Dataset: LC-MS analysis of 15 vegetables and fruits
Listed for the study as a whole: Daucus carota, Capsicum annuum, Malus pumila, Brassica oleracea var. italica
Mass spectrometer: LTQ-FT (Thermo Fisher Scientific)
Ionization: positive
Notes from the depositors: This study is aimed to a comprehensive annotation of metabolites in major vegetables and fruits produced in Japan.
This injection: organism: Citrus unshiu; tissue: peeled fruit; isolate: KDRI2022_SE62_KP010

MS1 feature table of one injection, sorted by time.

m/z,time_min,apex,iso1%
455.206,47.67,5.4e5,28
713.302,47.67,5.0e5,38
473.218,47.67,4.7e5,29
574.265,47.67,4.6e5,33
1029.449,47.67,3.8e5,-
505.243,47.67,3.5e5,29
556.254,47.67,3.2e5,31
419.206,47.67,2.4e5,28
471.238,47.67,2.1e5,-
491.227,47.67,1.9e5,21
359.185,47.67,1.6e5,-
735.282,47.67,1.3e5,41
497.215,47.67,1.3e5,-
695.290,47.75,2.7e5,36
489.248,47.75,2.4e5,25
683.181,47.75,2.0e5,-
487.232,47.75,1.4e5,-
675.749,47.75,1.3e5,-
653.171,47.81,1.1e6,35
471.185,48.09,1.7e5,25
623.160,48.25,1.2e6,31
741.222,48.25,2.8e5,34
501.233,48.32,3.3e5,29
515.227,48.54,9.4e6,31
556.254,48.54,1.4e6,36
712.317,48.54,1.3e6,38
533.238,48.54,1.3e6,31
1029.448,48.54,8.4e5,61
1389.577,48.54,7.0e5,74
455.206,48.54,6.5e5,32
471.237,48.54,5.9e5,29
473.217,48.54,4.6e5,24
677.280,48.54,4.1e5,44
695.291,48.54,3.0e5,33
857.269,48.54,2.0e5,-
419.206,48.54,1.9e5,22
487.232,48.54,1.3e5,36
673.220,48.54,1.3e5,-
513.196,48.60,1.7e6,27
530.223,48.60,3.2e5,29
265.143,48.60,1.2e5,-
465.139,48.94,2.7e5,25
457.206,49.01,1.9e6,24
394.186,49.01,1.4e5,-
625.213,49.08,2.5e5,30
533.237,49.23,2.7e5,29
816.327,49.23,1.4e5,44
595.165,49.51,1.5e5,27
457.206,49.98,4.0e6,25
474.233,49.98,5.8e5,25
913.410,49.98,3.2e5,47
935.388,49.98,2.6e5,47
479.189,49.98,2.3e5,24
930.432,49.98,2.0e5,55
439.196,49.98,1.7e5,25
495.162,49.98,1.7e5,21
455.206,50.03,6.7e5,30
652.295,50.03,2.0e5,32
496.233,50.03,1.4e5,35
1091.471,50.03,1.3e5,49
419.191,50.08,1.9e5,23
436.217,50.08,1.9e5,20
401.181,50.08,1.3e5,-
459.222,50.29,4.4e5,25
515.227,50.36,7.0e5,30
798.317,50.36,2.8e5,47
763.280,50.36,1.5e5,34
436.217,50.61,1.7e5,18
441.172,50.61,1.7e5,21
579.170,50.69,3.3e5,29
419.190,50.69,1.9e5,20
551.175,50.75,3.4e5,29
609.181,50.92,9.1e5,31
607.238,51.13,1.9e5,33
887.280,51.19,5.0e5,44
565.191,51.32,1.1e6,31
523.178,51.39,7.8e5,27
518.223,51.39,6.7e5,25
539.152,51.39,3.5e5,26
483.186,51.39,2.1e5,27
307.102,51.39,1.4e5,-
595.202,51.79,2.1e7,32
741.261,51.79,8.4e5,37
449.144,51.79,3.8e5,26
433.149,51.79,3.0e5,19
690.148,51.79,2.8e5,35
287.091,51.79,1.9e5,17
843.256,51.85,2.3e5,47
1054.378,51.85,1.2e5,55
460.181,51.90,1.1e6,21
902.328,51.90,5.0e5,44
907.285,51.95,3.5e5,45
923.259,51.95,3.5e5,46
465.136,51.98,4.3e5,23
481.110,51.98,3.0e5,23
551.175,52.30,1.5e5,29
695.217,52.76,7.8e5,35
485.237,52.84,1.8e5,26
465.136,52.91,2.2e5,24
460.181,52.91,1.5e5,-
481.110,52.91,1.3e5,21
807.344,52.99,2.0e5,-
711.212,53.07,2.3e5,35
777.359,53.70,1.6e5,40
621.290,53.91,2.2e5,-
800.374,53.91,2.0e5,45
695.216,54.23,1.6e5,-
697.195,54.23,1.2e5,37
728.397,55.80,1.4e7,42
766.354,55.80,2.6e5,48
755.357,55.80,2.0e5,83
773.454,55.80,1.9e5,-
391.662,55.80,1.4e5,51
677.020,55.80,1.3e5,-
747.370,55.80,1.2e5,104
750.379,55.88,7.9e5,43
659.269,55.88,2.6e5,39
874.372,55.88,1.2e5,-
418.207,55.98,1.8e5,-
677.280,55.98,1.4e5,46
725.228,56.20,3.0e6,38
747.209,56.20,1.7e5,39
265.143,56.90,4.9e5,15
551.261,56.96,3.0e5,36
247.133,56.96,1.2e5,19
667.187,57.30,1.2e5,36
875.485,58.51,1.4e5,49
704.397,60.41,3.0e6,40
726.379,60.41,8.0e5,42
742.353,60.41,2.8e5,39
721.423,60.41,1.9e5,47
478.337,60.55,1.4e5,-
595.312,61.32,2.5e5,36
316.284,63.78,3.2e5,18
304.284,63.78,1.5e5,18
316.284,64.55,3.2e6,20
298.274,65.98,5.7e5,21
280.263,65.98,1.2e5,-
318.300,66.68,9.6e6,21
298.274,66.80,8.0e5,19
280.263,66.80,1.5e5,-
332.315,68.70,6.5e5,20
300.289,69.06,2.2e5,19
332.315,69.63,2.1e5,24
302.305,70.53,1.8e5,17
694.400,71.58,1.5e5,34
677.374,71.58,1.4e5,-
409.162,72.33,1.2e5,-
387.180,72.38,9.6e5,23
790.379,72.38,8.5e5,53
404.206,72.38,7.0e5,24
811.308,72.38,3.9e5,49
425.136,72.38,2.4e5,24
249.206,72.56,3.0e5,14
673.222,73.11,4.6e5,-
750.204,73.11,3.2e5,-
650.179,73.11,2.3e5,90
610.569,73.11,1.7e5,-
676.597,73.11,1.2e5,-
253.085,73.17,2.6e7,18
505.164,73.17,1.8e6,34
614.739,73.17,3.1e5,-
747.090,73.17,2.7e5,-
615.792,73.17,1.9e5,-
748.641,73.17,1.9e5,-
962.247,73.17,1.9e5,-
967.416,73.17,1.3e5,-
613.693,73.17,1.2e5,-
677.020,73.25,3.5e5,-
675.749,73.29,4.3e5,-
843.097,73.29,2.6e5,-
674.482,73.29,2.2e5,-
562.951,73.29,1.6e5,-
964.828,73.34,1.8e5,-
476.276,73.49,1.6e6,27
277.179,73.61,1.7e5,21
426.261,73.81,1.2e5,-
476.276,74.70,7.6e5,25
452.277,74.96,2.6e5,23
518.324,75.95,1.5e6,30
452.277,76.36,2.7e5,22
468.308,76.58,4.1e5,23
518.324,77.23,1.3e6,30
480.308,77.23,1.2e5,25
580.341,77.32,3.3e5,35
520.267,77.48,1.4e5,22
433.149,77.74,1.6e5,23
494.324,77.82,4.1e5,27
478.292,78.17,4.4e6,26
955.578,78.17,3.9e5,52
337.273,78.17,2.2e5,25
494.324,79.43,9.0e5,26
478.292,79.54,2.8e6,25
955.579,79.54,1.9e5,54
478.293,81.36,2.7e5,23
520.339,81.58,2.7e6,29
1039.673,81.58,1.2e5,50
482.324,82.32,1.9e5,22
520.339,83.23,4.1e6,30
1039.673,83.23,3.5e5,54
